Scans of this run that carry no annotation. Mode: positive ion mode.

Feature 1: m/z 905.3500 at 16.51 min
887.096,9
878.042,5
822.492,4
814.154,28
813.081,100
811.131,4
759.113,15
757.919,16
728.984,4
718.762,6
715.054,13
714.162,19
638.290,4
626.949,9
611.999,18
570.118,9
517.051,4
423.001,4

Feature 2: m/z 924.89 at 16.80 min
888.492,8
887.809,29
865.652,5
856.371,16
811.377,4
788.346,17
720.637,27
663.136,6
652.885,9
576.345,14
525.967,5
517.019,8
502.580,29
429.675,5
428.837,100
370.657,35
358.254,11
354.739,31

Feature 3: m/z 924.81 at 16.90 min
923.226,9
905.865,15
888.287,57
867.724,23
838.220,21
806.934,16
758.798,13
729.601,7
703.367,28
691.527,7
680.510,17
502.321,7
428.771,100
424.474,8
381.314,37
371.205,16
354.820,10
298.334,9

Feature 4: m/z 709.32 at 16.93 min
706.310,23
680.716,16
664.322,23
640.529,14
607.099,15
598.653,19
597.243,21
596.058,68
586.495,31
575.493,20
561.920,9
553.073,54
552.020,100
518.088,51
475.907,13
472.682,12
458.886,15
227.173,12

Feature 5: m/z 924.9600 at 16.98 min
888.407,49
819.080,11
798.836,10
788.139,13
645.160,11
613.445,11
518.310,12
509.407,12
508.206,15
444.726,12
429.883,12
428.684,100
381.218,29
355.950,8
354.789,10
342.986,26
324.891,16
298.316,12

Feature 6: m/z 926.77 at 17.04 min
890.067,66
869.017,32
753.381,13
653.708,27
538.347,9
468.899,17
463.845,42
430.803,51
428.518,100
372.835,15
366.386,17
365.265,8
354.813,43

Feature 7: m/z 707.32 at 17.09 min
594.995,17
594.019,100
593.335,3
586.016,10
551.035,7
550.064,42
519.994,5
517.954,2
491.991,4
472.810,2
407.046,3

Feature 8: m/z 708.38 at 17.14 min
680.044,12
665.390,21
663.006,11
626.101,17
596.039,14
594.985,100
594.146,37
586.156,28
572.643,14
551.775,9
551.076,52
504.471,12
494.293,18
477.460,5
461.851,8
407.070,13

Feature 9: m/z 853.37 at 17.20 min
835.114,9
826.366,10
825.324,11
762.186,32
761.160,100
759.079,10
741.064,43
740.070,47
697.136,32
696.151,38
695.114,8
677.373,6
587.057,6
574.542,7
560.139,17
519.003,8
518.035,11
491.994,8

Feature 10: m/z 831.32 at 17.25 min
813.247,17
803.197,76
739.051,18
725.084,44
721.422,17
683.127,28
681.042,41
664.942,22
652.994,100
628.945,15
617.057,59
568.099,23
562.805,31
561.144,17
535.156,85
517.177,52
292.009,17
234.948,19

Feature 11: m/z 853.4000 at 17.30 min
836.240,7
835.117,8
825.253,10
762.257,29
761.217,100
759.267,5
741.240,16
740.188,45
697.222,13
696.249,56
695.365,8
678.348,5
677.344,7
586.204,6
575.171,9
561.151,5
560.111,12
518.106,11

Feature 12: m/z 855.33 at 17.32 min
853.642,8
836.309,14
764.175,7
763.283,59
762.253,100
761.350,13
760.338,6
743.172,10
742.128,14
741.217,26
699.316,6
697.264,17
696.392,8
678.337,5
586.955,5
576.091,9
561.153,9
559.965,6

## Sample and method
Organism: Microcystis aeruginosa
Mass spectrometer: LCQ Classic
Title: Microcystis aeruginosa
Repository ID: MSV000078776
